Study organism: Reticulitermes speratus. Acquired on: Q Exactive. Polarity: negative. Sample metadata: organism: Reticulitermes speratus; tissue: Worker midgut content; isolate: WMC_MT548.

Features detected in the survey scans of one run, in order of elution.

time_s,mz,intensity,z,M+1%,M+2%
497,449.8636,1.4e4,-,-,-
498,384.8842,1.8e4,-,-,-
498,403.8489,1.6e4,-,-,-
500,421.8414,1.6e4,-,-,-
500,295.9150,1.5e4,-,-,-
500,277.1442,1.3e4,-,-,-
502,371.8492,2.5e4,-,-,-
502,254.9392,1.8e4,-,-,-
502,332.9215,1.4e4,-,-,-
502,237.8972,1.4e4,-,-,-
504,277.1805,3.1e4,-,-,-
504,298.2465,1.8e4,-,-,-
504,391.8723,1.8e4,-,-,-
504,273.8813,1.4e4,-,-,-
505,462.8789,2.1e4,-,-,-
505,295.2274,1.9e4,-,-,-
505,386.8814,1.5e4,-,-,-
507,324.9421,3.8e4,-,-,-
507,493.8193,1.4e4,-,-,-
507,284.9499,1.4e4,-,-,-
509,521.2128,2.1e4,-,-,-
509,342.8243,1.6e4,-,-,-
509,437.8466,1.4e4,-,-,-
510,450.8437,2.2e4,-,-,-
510,392.8687,1.5e4,-,-,-
510,488.8065,1.4e4,-,-,-
510,534.8030,1.3e4,-,-,-
512,518.8307,1.4e4,-,-,-
514,353.1999,4.3e4,-,-,-
514,475.8090,2.1e4,-,-,-
514,511.7913,1.8e4,-,-,-
514,419.9846,1.5e4,-,-,-
514,464.8591,1.4e4,-,-,-
516,660.7086,2.4e4,-,-,-
516,342.1171,2.1e4,-,-,-
516,476.8471,1.7e4,-,-,-
516,394.8396,1.7e4,-,-,-
516,459.8367,1.4e4,-,-,-
516,348.9836,1.4e4,-,-,-
518,703.2613,2.2e4,-,-,-
518,249.9834,1.8e4,-,-,-
518,364.8867,1.6e4,-,-,-
518,417.8542,1.3e4,-,-,-
521,393.8927,1.8e4,-,-,-
521,270.9002,1.5e4,-,-,-
521,434.8707,1.4e4,-,-,-
523,280.9258,4.1e4,-,-,-
523,402.9260,1.9e4,-,-,-
523,232.8970,1.3e4,-,-,-
523,248.8996,1.3e4,-,-,-
524,317.8796,1.6e4,-,-,-
524,283.9290,1.5e4,-,-,-
526,445.8310,1.7e4,-,-,-
526,410.8836,1.5e4,-,-,-
526,318.9065,1.4e4,-,-,-
526,315.8925,1.4e4,-,-,-
526,457.8344,1.4e4,-,-,-
526,345.8923,1.4e4,-,-,-
528,396.8903,2.6e4,-,-,-
528,489.8276,2.2e4,-,-,-
528,374.8457,1.9e4,-,-,-
528,379.8771,1.5e4,-,-,-
528,529.7997,1.5e4,-,-,-
529,310.8800,2.1e4,-,-,-
529,380.8644,1.8e4,-,-,-
529,450.8448,1.4e4,-,-,-
529,327.8869,1.3e4,-,-,-
531,469.7799,2.2e4,-,-,-
531,434.8937,1.7e4,-,-,-
531,236.9997,1.7e4,-,-,-
531,556.8143,1.4e4,-,-,-
533,437.8472,2.1e4,-,-,-
533,431.8785,1.9e4,-,-,-
533,478.8505,1.3e4,-,-,-
535,381.8583,2.2e4,-,-,-
535,488.8780,2.1e4,-,-,-
535,350.9231,1.5e4,-,-,-
537,358.8192,2.1e4,-,-,-
537,317.9651,2.0e4,-,-,-
537,342.8246,1.8e4,-,-,-
537,486.7879,1.4e4,-,-,-
537,418.8453,1.3e4,-,-,-
537,337.9519,1.3e4,-,-,-
538,397.2256,1.8e4,-,-,-
538,412.8649,1.5e4,-,-,-
541,532.9244,2.0e4,-,-,-
541,406.8461,1.9e4,-,-,-
541,660.7083,1.6e4,-,-,-
541,290.0096,1.5e4,-,-,-
541,353.8549,1.5e4,-,-,-
542,540.8205,2.1e4,-,-,-
542,392.8689,2.0e4,-,-,-
542,325.8532,1.6e4,-,-,-
542,232.9439,1.6e4,-,-,-
544,344.8645,1.5e4,-,-,-
546,342.9471,3.9e4,-,-,-
546,410.8117,1.9e4,-,-,-
546,338.8742,1.6e4,-,-,-
546,416.8783,1.6e4,-,-,-
546,430.9207,1.6e4,-,-,-
547,378.8671,1.4e4,-,-,-
549,417.2852,1.8e4,-,-,-
549,364.8868,1.6e4,-,-,-
549,265.1478,1.3e4,-,-,-
550,298.2465,2.3e4,-,-,-
550,382.8852,2.0e4,-,-,-
550,476.8475,1.8e4,-,-,-
550,519.8305,1.7e4,-,-,-
550,296.8995,1.6e4,-,-,-
550,492.8039,1.6e4,-,-,-
550,420.8911,1.3e4,-,-,-
552,346.9240,1.4e4,-,-,-
552,566.7706,1.4e4,-,-,-
554,419.9843,1.7e4,-,-,-
554,300.9619,1.7e4,-,-,-
554,356.9225,1.5e4,-,-,-
556,421.2261,3.9e4,-,-,-
556,485.8388,2.0e4,-,-,-
556,359.8979,1.9e4,-,-,-
556,703.2606,1.9e4,-,-,-
556,742.9002,1.8e4,-,-,-
556,408.8938,1.6e4,-,-,-
556,295.9152,1.5e4,-,-,-
558,300.0488,1.7e4,-,-,-
558,306.9088,1.4e4,-,-,-
559,511.7916,3.3e4,-,-,-
559,660.7084,2.0e4,-,-,-
559,317.8797,1.3e4,-,-,-
561,363.9033,1.4e4,-,-,-
563,294.8849,1.3e4,-,-,-
564,334.9501,2.1e4,-,-,-
564,249.9836,1.7e4,-,-,-
564,521.7737,1.5e4,-,-,-
564,444.8881,1.5e4,-,-,-
564,389.8918,1.3e4,-,-,-
567,421.8409,1.6e4,-,-,-
567,657.2554,1.4e4,-,-,-
567,431.8783,1.3e4,-,-,-
567,400.8568,1.3e4,-,-,-
569,459.8371,2.0e4,-,-,-
569,412.8518,1.8e4,-,-,-
569,374.8954,1.4e4,-,-,-
569,393.8303,1.4e4,-,-,-
569,263.9554,1.3e4,-,-,-
571,648.9131,2.6e4,-,-,-
571,261.8508,2.3e4,-,-,-
571,439.8133,2.0e4,-,-,-
571,253.9184,1.9e4,-,-,-
571,348.8694,1.8e4,-,-,-
571,252.9159,1.5e4,-,-,-
572,345.8927,1.5e4,-,-,-
572,473.8380,1.4e4,-,-,-
572,313.2383,1.4e4,-,-,-
572,313.9678,1.3e4,-,-,-
574,241.8822,1.4e4,-,-,-
576,397.8530,1.9e4,-,-,-
576,354.9569,1.7e4,-,-,-
576,337.9521,1.5e4,-,-,-
576,494.8201,1.4e4,-,-,-
578,619.2881,3.3e4,-,-,-
578,391.8721,1.5e4,-,-,-
578,344.8766,1.3e4,-,-,-
578,518.8314,1.3e4,-,-,-
580,307.9370,1.9e4,-,-,-
580,296.9474,1.9e4,-,-,-
580,458.8608,1.8e4,-,-,-
580,480.9893,1.6e4,-,-,-
580,383.8796,1.6e4,-,-,-
580,412.8645,1.4e4,-,-,-
580,532.9245,1.4e4,-,-,-
580,511.8174,1.4e4,-,-,-
580,408.8937,1.3e4,-,-,-
581,489.8281,1.8e4,-,-,-
581,315.0498,1.3e4,-,-,-
581,291.9108,1.3e4,-,-,-
582,437.8472,2.0e4,-,-,-
582,343.1239,1.8e4,-,-,-
582,427.8574,1.8e4,-,-,-
582,300.0484,1.7e4,-,-,-
582,364.8869,1.6e4,-,-,-
584,703.2615,2.2e4,-,-,-
584,351.8677,1.4e4,-,-,-
586,404.8452,4.2e4,1,26,54
586,328.8845,4.0e4,-,-,-
586,408.8590,3.5e4,-,-,-
586,349.8661,3.5e4,-,-,-
586,534.8042,2.9e4,-,-,-
586,350.9231,2.2e4,-,-,-
586,476.8470,1.9e4,-,-,-
586,417.8533,1.9e4,-,-,-
586,490.8075,1.8e4,-,-,-
586,318.9065,1.8e4,-,-,-
586,327.9549,1.6e4,-,-,-
586,296.9127,1.4e4,-,-,-
588,340.8548,2.3e4,-,-,-
588,572.7896,1.7e4,-,-,-
588,414.9116,1.5e4,-,-,-
590,317.8798,1.7e4,-,-,-
590,377.8673,1.4e4,-,-,-
590,300.9118,1.4e4,-,-,-
590,405.8634,1.3e4,-,-,-
594,459.8038,2.0e4,-,-,-
594,248.8996,1.3e4,-,-,-
595,379.1368,3.0e4,-,-,-
595,384.8842,2.0e4,-,-,-
595,353.8550,1.8e4,-,-,-
595,310.8797,1.7e4,-,-,-
595,434.1635,1.6e4,-,-,-
595,457.8349,1.5e4,-,-,-
595,260.9829,1.5e4,-,-,-
595,325.8619,1.4e4,-,-,-
598,375.8772,2.1e4,-,-,-
598,359.9733,2.1e4,-,-,-
598,396.8903,1.9e4,-,-,-
598,432.8196,1.7e4,-,-,-
598,231.8707,1.5e4,-,-,-
598,411.8388,1.3e4,-,-,-
599,332.8695,2.9e4,-,-,-
599,376.8905,2.2e4,-,-,-
599,342.8242,2.1e4,-,-,-
599,283.9291,1.9e4,-,-,-
599,391.8708,1.8e4,-,-,-
599,304.9579,1.4e4,-,-,-
599,380.8642,1.4e4,-,-,-
599,475.8091,1.4e4,-,-,-
601,377.8436,2.8e4,-,-,-
601,396.9092,2.4e4,-,-,-
601,550.7979,2.0e4,-,-,-
601,450.8451,1.9e4,-,-,-
601,379.8770,1.7e4,-,-,-
601,237.9298,1.5e4,-,-,-
601,440.7912,1.4e4,-,-,-
601,478.8155,1.3e4,-,-,-
603,566.7723,2.0e4,-,-,-
603,392.8690,1.6e4,-,-,-
603,455.7860,1.6e4,-,-,-
603,461.1583,1.4e4,-,-,-
605,361.1664,3.0e4,-,-,-
605,468.8163,1.4e4,-,-,-
607,453.8571,2.5e4,-,-,-
607,413.2120,2.1e4,-,-,-
607,295.9151,1.4e4,-,-,-
607,312.1718,1.3e4,-,-,-
608,511.7913,2.2e4,-,-,-
608,400.8572,1.5e4,-,-,-
608,356.9227,1.3e4,-,-,-
610,489.8273,1.3e4,-,-,-
612,317.9650,1.9e4,-,-,-
612,500.7836,1.8e4,-,-,-
612,296.9972,1.7e4,-,-,-
612,307.8901,1.7e4,-,-,-
612,492.8053,1.4e4,-,-,-
612,318.8925,1.3e4,-,-,-
614,485.8385,1.5e4,-,-,-
614,348.9397,1.3e4,-,-,-
615,421.8411,1.9e4,-,-,-
615,426.9071,1.9e4,-,-,-
615,493.8196,1.4e4,-,-,-
617,333.8943,2.1e4,-,-,-
617,330.9081,1.7e4,-,-,-
617,277.1442,1.5e4,-,-,-
617,472.9042,1.4e4,-,-,-
619,416.8784,1.6e4,-,-,-
619,368.9144,1.4e4,-,-,-
619,346.8726,1.4e4,-,-,-
619,308.9070,1.4e4,-,-,-
621,324.9077,4.5e4,-,-,-
621,404.8459,4.0e4,-,-,-
621,466.8151,3.6e4,-,-,-
621,521.7734,3.6e4,-,-,-
621,305.8602,2.9e4,-,-,-
621,310.8571,2.5e4,-,-,-
621,318.9066,2.2e4,-,-,-
621,379.8771,2.0e4,-,-,-
621,410.8117,1.9e4,-,-,-
621,297.8269,1.8e4,-,-,-
621,416.8308,1.6e4,-,-,-
623,494.8206,1.8e4,-,-,-
623,294.9540,1.5e4,-,-,-
623,340.2027,1.3e4,-,-,-
624,660.7074,1.7e4,-,-,-
624,566.7714,1.6e4,-,-,-
627,478.8503,1.7e4,-,-,-
627,265.8507,1.7e4,-,-,-
627,486.7871,1.5e4,-,-,-
627,230.9857,1.5e4,-,-,-
627,240.9020,1.4e4,-,-,-
627,419.9846,1.4e4,-,-,-
627,280.9163,1.3e4,-,-,-
628,458.8609,2.2e4,-,-,-
628,374.8456,1.6e4,-,-,-
630,573.7884,2.0e4,-,-,-
630,346.9241,1.8e4,-,-,-
630,300.9116,1.5e4,-,-,-
632,489.8276,2.4e4,-,-,-
632,434.1644,1.7e4,-,-,-
632,336.8796,1.5e4,-,-,-
632,237.8972,1.4e4,-,-,-
632,459.8372,1.3e4,-,-,-
632,396.9087,1.3e4,-,-,-
633,430.9208,1.4e4,-,-,-
633,572.7889,1.4e4,-,-,-
635,440.7906,1.7e4,-,-,-
635,337.9520,1.7e4,-,-,-
635,276.9950,1.4e4,-,-,-
637,424.8672,2.8e4,-,-,-
637,498.7844,2.6e4,-,-,-
637,488.8783,1.9e4,-,-,-
637,226.9657,1.8e4,-,-,-
637,268.9720,1.6e4,-,-,-
637,703.2620,1.6e4,-,-,-
637,379.8771,1.6e4,-,-,-
637,476.8480,1.5e4,-,-,-
637,417.8544,1.5e4,-,-,-
637,362.8642,1.4e4,-,-,-
639,788.9744,2.8e4,-,-,-
639,403.8488,2.5e4,-,-,-
639,521.7735,2.2e4,-,-,-
639,660.7088,2.1e4,-,-,-
639,260.9318,2.0e4,-,-,-
639,521.8447,1.9e4,-,-,-
639,393.8926,1.8e4,-,-,-
640,393.1715,2.8e4,-,-,-
640,418.8449,1.9e4,-,-,-
642,350.8578,4.3e4,-,-,-
642,378.7781,2.6e4,-,-,-
642,485.8392,1.7e4,-,-,-
642,364.8868,1.5e4,-,-,-
642,444.9097,1.5e4,-,-,-
644,375.8773,2.0e4,-,-,-
644,521.8100,1.7e4,-,-,-
644,332.9215,1.6e4,-,-,-
644,434.8715,1.4e4,-,-,-
644,344.8767,1.3e4,-,-,-
646,315.8927,2.0e4,-,-,-
646,353.8549,1.4e4,-,-,-
647,621.3047,1.6e4,-,-,-
647,321.9205,1.4e4,-,-,-
647,410.8841,1.4e4,-,-,-
649,445.8312,2.0e4,-,-,-
649,306.9090,1.5e4,-,-,-
649,343.8928,1.3e4,-,-,-
651,437.8467,1.7e4,-,-,-
651,475.8087,1.6e4,-,-,-
651,389.9076,1.4e4,-,-,-
651,412.8518,1.4e4,-,-,-
651,360.8806,1.4e4,-,-,-
652,380.8995,2.3e4,-,-,-
652,250.9074,2.0e4,-,-,-
652,330.9083,1.6e4,-,-,-
652,313.2381,1.5e4,-,-,-
652,290.0096,1.5e4,-,-,-
652,343.0445,1.3e4,-,-,-
654,489.8275,2.5e4,-,-,-
654,430.8851,1.4e4,-,-,-
654,343.1238,1.4e4,-,-,-
656,443.8301,3.8e4,-,-,-
656,257.2118,3.7e4,-,-,-
656,410.8644,3.6e4,-,-,-
656,353.1943,2.7e4,-,-,-
656,469.8297,2.6e4,-,-,-
656,466.8162,2.4e4,-,-,-
656,385.8338,2.3e4,-,-,-
656,414.8770,2.0e4,-,-,-
656,523.7737,1.7e4,-,-,-
656,241.9459,1.6e4,-,-,-
656,379.8770,1.5e4,-,-,-
656,276.9064,1.5e4,-,-,-
656,378.8444,1.5e4,-,-,-
658,459.3322,2.7e4,-,-,-
658,540.8216,2.0e4,-,-,-
658,455.7862,1.6e4,-,-,-
659,588.7641,2.0e4,-,-,-
659,327.8867,1.4e4,-,-,-
659,350.9231,1.3e4,-,-,-
659,357.0606,1.3e4,-,-,-
661,500.2775,2.2e4,-,-,-
661,442.8334,1.6e4,-,-,-
661,273.8815,1.3e4,-,-,-
663,281.9498,1.6e4,-,-,-
663,299.9601,1.4e4,-,-,-
664,586.8190,1.6e4,-,-,-
666,507.7978,3.2e4,-,-,-
666,350.8681,1.5e4,-,-,-
668,412.8516,1.8e4,-,-,-
668,368.9146,1.3e4,-,-,-
670,547.1537,1.4e4,-,-,-
672,321.9042,1.8e4,-,-,-
672,490.8074,1.4e4,-,-,-
672,465.8196,1.3e4,-,-,-
673,469.7794,4.3e4,-,-,-
673,550.7978,2.6e4,-,-,-
673,358.8192,2.2e4,-,-,-
673,353.8545,2.0e4,-,-,-
673,439.8139,1.9e4,-,-,-
673,427.8575,1.9e4,-,-,-
673,434.8933,1.8e4,-,-,-
673,413.2120,1.6e4,-,-,-
673,325.8535,1.5e4,-,-,-
675,521.7735,4.2e4,-,-,-
